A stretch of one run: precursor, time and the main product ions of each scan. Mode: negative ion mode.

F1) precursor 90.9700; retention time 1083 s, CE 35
50.0024 4
64.0182 1
64.0870 1
74.9678 1
74.9895 9
90.9701 100

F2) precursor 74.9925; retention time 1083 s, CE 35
59.9660 1
74.9925 100

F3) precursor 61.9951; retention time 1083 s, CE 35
60.9919 1
61.9871 100
61.9952 39

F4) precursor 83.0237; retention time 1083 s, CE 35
65.0132 2
65.9973 1
83.0238 100

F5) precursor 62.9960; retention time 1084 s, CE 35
62.9961 100

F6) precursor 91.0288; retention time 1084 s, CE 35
50.0024 22
59.9660 4
74.9895 34
76.0951 3
91.0289 100

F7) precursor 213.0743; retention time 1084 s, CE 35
63.9612 10
64.9690 21
65.9683 1
92.0493 2
93.0526 4
136.0427 3
137.0463 1
141.0005 3
142.0041 4
147.0998 7
148.1124 1
149.1154 12
157.0150 2
213.0778 100

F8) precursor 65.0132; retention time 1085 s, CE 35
64.0055 2
65.0133 100

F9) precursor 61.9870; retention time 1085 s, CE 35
60.9919 1
61.9871 100
61.9952 39

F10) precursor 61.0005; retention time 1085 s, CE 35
60.9918 100

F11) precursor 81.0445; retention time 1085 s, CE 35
64.0180 5
65.0133 18
81.0445 100

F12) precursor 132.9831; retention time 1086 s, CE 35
64.0180 1
65.0132 3
74.9925 8
82.0398 1
91.0289 3
92.0240 1
92.0320 1
93.0000 3
106.0398 3
132.9832 100

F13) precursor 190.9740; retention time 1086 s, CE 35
74.9926 1
76.9901 1
90.9701 3
108.0554 1
132.9832 2
134.9808 1
150.9583 3
164.9386 7
190.9742 100

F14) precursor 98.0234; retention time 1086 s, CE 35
70.0285 3
80.0904 2
98.0235 100

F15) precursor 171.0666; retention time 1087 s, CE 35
65.0133 32
78.9578 4
81.0445 6
89.0133 21
105.0446 17
106.0398 7
117.0444 5
118.0398 4
127.0754 6
129.0446 9
130.0400 20
144.0557 38
148.9614 5
171.0668 100

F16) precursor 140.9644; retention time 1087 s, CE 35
63.9612 5
74.9925 100

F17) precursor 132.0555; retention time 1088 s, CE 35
50.0024 4
58.0286 5
64.0179 5
65.0133 16
67.0289 62
74.9926 14
81.0445 21
90.0166 4
91.0289 100
93.0000 6
105.0446 30
132.0556 94

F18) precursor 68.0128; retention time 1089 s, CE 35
50.0024 36
65.9973 3
68.0129 100

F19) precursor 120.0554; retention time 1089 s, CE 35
61.9870 1
65.0132 5
79.0289 3
93.0081 2
93.0444 1
94.9919 7
105.0322 1
120.0555 100

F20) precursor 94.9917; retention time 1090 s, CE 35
76.9687 100
94.9917 33

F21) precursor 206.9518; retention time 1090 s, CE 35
74.9925 1
132.9832 7
148.9611 1
188.9410 1
206.9518 100

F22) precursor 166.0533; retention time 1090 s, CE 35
74.9925 3
79.9561 51
80.9639 5
81.0444 3
82.0286 2
82.0398 4
90.0086 3
97.0393 6
109.0394 3
124.0504 6
124.0871 2
125.0346 2
139.0504 3
166.0535 100

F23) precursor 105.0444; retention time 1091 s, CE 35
64.0180 26
65.0132 6
76.9900 1
78.0338 3
105.0446 100

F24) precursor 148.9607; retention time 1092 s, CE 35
74.9925 53
106.0398 3
148.9608 100

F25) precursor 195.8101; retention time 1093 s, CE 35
63.9915 24
65.0133 25
74.9925 100
78.9175 48
111.9871 20
130.9238 22
132.9832 22
136.9390 53
137.9397 57
142.0400 35
169.0510 71
169.9672 34
182.9573 35
191.9741 21

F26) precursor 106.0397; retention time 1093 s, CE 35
64.0180 11
65.0132 15
79.0288 1
106.0398 100

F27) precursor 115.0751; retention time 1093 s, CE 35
58.0286 4
65.0133 4
71.0127 6
71.0489 13
73.0395 15
74.9925 34
89.0131 5
109.9940 4
115.0752 100

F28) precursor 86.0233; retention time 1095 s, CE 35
67.9916 5
69.2617 6
72.4223 6
72.4812 7
72.4836 5
75.6060 6
75.7786 6
79.2247 6
86.0235 100

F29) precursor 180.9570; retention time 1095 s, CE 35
74.9925 100
140.9644 43
158.9752 13
180.9570 4

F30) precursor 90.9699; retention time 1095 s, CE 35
50.0023 3
64.0181 1
74.9895 10
90.9701 100

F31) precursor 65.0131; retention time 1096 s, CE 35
64.0054 3
64.9690 1
65.0132 100

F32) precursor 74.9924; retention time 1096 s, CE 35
74.9925 100

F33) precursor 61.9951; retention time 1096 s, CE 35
60.9919 1
61.9871 100
61.9951 39

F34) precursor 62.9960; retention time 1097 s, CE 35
60.9918 1
62.9961 100

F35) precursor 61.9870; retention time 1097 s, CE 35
60.9919 1
61.9871 100
61.9952 40

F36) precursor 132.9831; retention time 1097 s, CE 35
65.0132 2
67.0289 1
68.0242 1
74.9925 8
91.0289 3
92.0238 1
92.0321 1
93.0000 3
106.0397 2
132.9831 100

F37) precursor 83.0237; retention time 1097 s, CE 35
65.0133 1
65.9973 1
83.0238 100

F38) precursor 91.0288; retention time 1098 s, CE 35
50.0024 27
59.9660 2
64.0055 2
64.0180 5
74.9895 27
91.0289 100

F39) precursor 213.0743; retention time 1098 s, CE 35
63.9612 10
64.9690 21
65.9684 2
92.0493 3
93.0526 4
136.0426 3
137.0462 2
141.0004 4
142.0041 5
147.0997 8
149.1154 12
156.0115 2
157.0151 2
213.0778 100

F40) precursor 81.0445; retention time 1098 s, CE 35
64.0180 6
65.0133 19
73.0780 1
75.9267 1
81.0445 100

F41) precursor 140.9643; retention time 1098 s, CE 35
63.9612 5
74.9925 100

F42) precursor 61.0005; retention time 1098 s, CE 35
60.9918 100

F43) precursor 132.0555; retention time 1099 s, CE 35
50.0023 4
64.0180 6
65.0133 15
67.0289 66
74.9925 11
77.0131 3
81.0445 19
91.0289 100
92.9999 4
105.0445 28
132.0556 90

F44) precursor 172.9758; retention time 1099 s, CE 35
65.0132 5
74.9925 55
90.9700 16
91.0289 4
119.0239 4
132.0557 10
132.9832 100
146.0348 8
146.0715 3
154.9466 8
154.9587 15
172.9760 89

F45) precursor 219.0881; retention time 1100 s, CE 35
57.0541 40
58.0286 43
61.9871 49
63.9393 42
63.9690 42
74.9925 100
91.0215 43
134.0116 40
152.9539 69
196.9365 52

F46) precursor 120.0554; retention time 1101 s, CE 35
59.9456 1
61.9870 1
65.0133 4
65.9972 1
73.0521 1
79.0288 4
92.0243 1
93.0080 2
93.0335 1
94.9917 4
105.0320 1
120.0555 100

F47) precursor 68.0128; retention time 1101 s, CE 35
50.0024 36
65.9972 3
68.0129 100

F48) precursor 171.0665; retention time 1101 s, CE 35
65.0133 46
81.0445 8
83.0949 3
89.0132 26
92.9939 3
105.0445 29
106.0398 8
117.0447 5
127.0754 5
129.0447 11
130.0399 18
144.0556 48
148.9609 6
171.0667 100

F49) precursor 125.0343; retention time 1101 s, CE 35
61.8916 34
63.9601 27
65.9971 42
67.0288 100
125.0343 66

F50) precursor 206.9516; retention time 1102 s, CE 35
74.9925 1
132.9832 7
148.9609 1
188.9411 1
206.9517 100

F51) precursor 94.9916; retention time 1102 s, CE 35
76.9688 100
94.9917 34

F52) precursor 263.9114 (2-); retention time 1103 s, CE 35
74.9925 21
202.9472 32
215.9373 46
224.9423 100
225.4430 30
237.9323 88
238.4332 22
250.4112 43
250.9083 53
250.9223 81
251.4228 22
259.4284 33
259.9274 60
263.9123 27

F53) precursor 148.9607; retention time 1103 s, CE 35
74.9925 59
106.0397 2
148.9608 100

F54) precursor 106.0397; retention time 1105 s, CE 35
64.0180 10
65.0132 15
106.0398 100

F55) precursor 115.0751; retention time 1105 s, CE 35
59.0125 5
64.0179 7
71.0126 6
71.0489 16
73.0394 21
74.9925 39
89.0132 10
115.0752 100

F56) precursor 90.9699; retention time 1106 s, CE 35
50.0024 7
59.9661 1
64.0179 2
74.9895 10
88.0875 1
90.9701 100

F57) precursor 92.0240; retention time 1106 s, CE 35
50.0024 6
65.0132 100
92.0241 59

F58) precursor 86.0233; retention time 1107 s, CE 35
50.8810 4
67.1511 6
74.2097 6
86.0234 100

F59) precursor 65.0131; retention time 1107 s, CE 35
64.0054 2
64.9691 1
65.0132 100

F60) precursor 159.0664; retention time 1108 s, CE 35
65.0132 53
74.9925 86
76.9900 13
78.9176 100
89.0131 11
90.0084 8
91.0287 17
93.0525 18
106.0398 98
116.0242 8
118.0400 28
119.0476 20
132.0556 59
159.0666 67

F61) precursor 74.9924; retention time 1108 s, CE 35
74.9925 100

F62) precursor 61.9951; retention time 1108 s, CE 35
60.9919 1
61.9871 100
61.9952 39

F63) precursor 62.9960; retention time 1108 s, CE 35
62.9961 100

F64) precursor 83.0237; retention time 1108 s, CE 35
56.0004 1
65.0133 2
83.0238 100

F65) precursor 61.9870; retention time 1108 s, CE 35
60.9919 1
61.9871 100
61.9952 41

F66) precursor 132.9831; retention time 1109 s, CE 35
65.0132 2
74.9925 9
91.0288 3
92.0324 1
93.0000 3
106.0398 2
132.9832 100

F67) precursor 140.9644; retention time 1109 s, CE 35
63.9612 5
74.9925 100

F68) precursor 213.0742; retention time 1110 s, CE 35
63.9612 10
64.9690 20
65.9684 2
92.0493 3
93.0527 3
136.0428 3
137.0463 2
141.0005 4
142.0041 5
147.0998 7
148.1121 1
149.1155 12
157.0151 2
213.0779 100

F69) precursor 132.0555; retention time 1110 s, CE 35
58.0286 3
64.0180 6
65.0132 14
67.0289 63
74.9924 10
81.0445 17
91.0289 100
105.0445 34
132.0556 90

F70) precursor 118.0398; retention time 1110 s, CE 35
64.0181 49
65.0133 38
77.0133 23
91.0288 40
93.0118 6
94.9918 35
99.9836 6
100.9247 16
118.0399 100

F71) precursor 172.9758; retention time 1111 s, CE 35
65.0133 8
74.9925 52
90.9700 16
91.0289 5
106.0397 4
119.0238 4
132.0556 13
132.9832 100
133.9840 4
146.0350 9
146.0712 4
154.9468 6
154.9587 17
172.9760 90

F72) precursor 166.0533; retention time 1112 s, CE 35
74.9926 3
79.9561 48
80.9640 4
81.0446 5
82.0398 5
83.0238 2
97.0395 4
123.0553 2
124.0504 8
125.0344 2
138.0663 2
139.0501 3
150.0080 2
166.0535 100

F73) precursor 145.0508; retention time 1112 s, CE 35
57.0316 3
64.0179 4
65.0133 6
69.8840 4
77.0132 11
91.0289 4
101.0594 4
118.0398 100
145.0509 39

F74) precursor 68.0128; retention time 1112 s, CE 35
50.0024 38
65.9973 4
68.0129 100

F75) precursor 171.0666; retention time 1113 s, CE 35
58.0136 3
65.0133 39
78.9578 4
81.0445 8
89.0132 24
105.0446 23
106.0396 8
118.0399 3
127.0751 6
129.0448 15
130.0400 23
144.0556 43
148.9610 7
171.0667 100

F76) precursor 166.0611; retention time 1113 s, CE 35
67.0289 5
74.9925 10
79.9561 100
80.9638 5
81.0444 7
82.0398 8
83.0237 4
97.0394 10
108.0555 3
124.0504 19
125.0344 3
139.0499 4

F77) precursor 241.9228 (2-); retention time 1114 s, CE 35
74.9925 78
75.9934 12
86.7975 12
193.9483 12
202.9543 22
215.9427 43
216.4440 13
222.0898 21
222.1004 19
228.9052 13
228.9327 84
228.9435 17
229.4336 42
241.9226 100

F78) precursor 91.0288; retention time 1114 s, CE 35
50.0024 24
51.9499 3
54.9731 2
57.8982 3
57.9603 2
59.9660 3
64.0180 5
72.9971 2
74.9895 35
91.0289 100

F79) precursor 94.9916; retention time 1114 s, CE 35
76.9688 100
94.9917 38

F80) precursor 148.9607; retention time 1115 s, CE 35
74.9926 55
148.9609 100

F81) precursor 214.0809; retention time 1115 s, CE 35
63.9612 7
64.9690 11
65.9570 47
66.9648 100
92.0493 30
93.0333 5
136.0226 4
138.0385 22
142.9963 44
146.0965 42
148.1121 63
150.1188 7
158.0075 16
214.0801 72

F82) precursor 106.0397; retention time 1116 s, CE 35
64.0180 10
65.0132 15
102.0365 1
106.0398 100

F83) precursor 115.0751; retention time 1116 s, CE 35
59.0125 5
61.0513 4
71.0125 8
71.0490 10
73.0394 16
74.9925 42
75.1014 4
87.0552 5
89.0130 5
112.8867 4
115.0752 100

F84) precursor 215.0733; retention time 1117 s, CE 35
65.9570 11
66.9648 22
74.9925 3
93.0525 4
132.9833 3
142.9961 4
143.9997 5
144.0079 4
147.0998 9
148.9608 23
149.1154 13
174.9402 6
192.9510 3
215.0735 100

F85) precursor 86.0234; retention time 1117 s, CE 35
50.2930 5
73.1766 6
73.2384 6
83.4658 6
86.0234 100

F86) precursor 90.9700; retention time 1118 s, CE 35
50.0024 6
59.0128 1
59.9661 1
64.0179 1
74.9895 11
82.0620 1
86.0271 1
90.9700 100

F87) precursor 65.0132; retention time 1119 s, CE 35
64.0054 2
64.9691 1
65.0133 100

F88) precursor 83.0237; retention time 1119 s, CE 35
65.0132 2
83.0238 100

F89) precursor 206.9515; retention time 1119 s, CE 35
74.9925 1
132.9832 7
188.9407 1
206.9517 100

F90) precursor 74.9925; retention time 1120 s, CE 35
74.9925 100

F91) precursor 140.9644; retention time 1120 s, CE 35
63.9611 5
74.9925 100

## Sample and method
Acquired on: Q Exactive
This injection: run type: pooled QC; method: HILIC negative mode DDA; chromatography: HILIC; SeQuant ZIC- pHILIC (150 x 2.1mm,5um); material: Marine particulate matter
Study: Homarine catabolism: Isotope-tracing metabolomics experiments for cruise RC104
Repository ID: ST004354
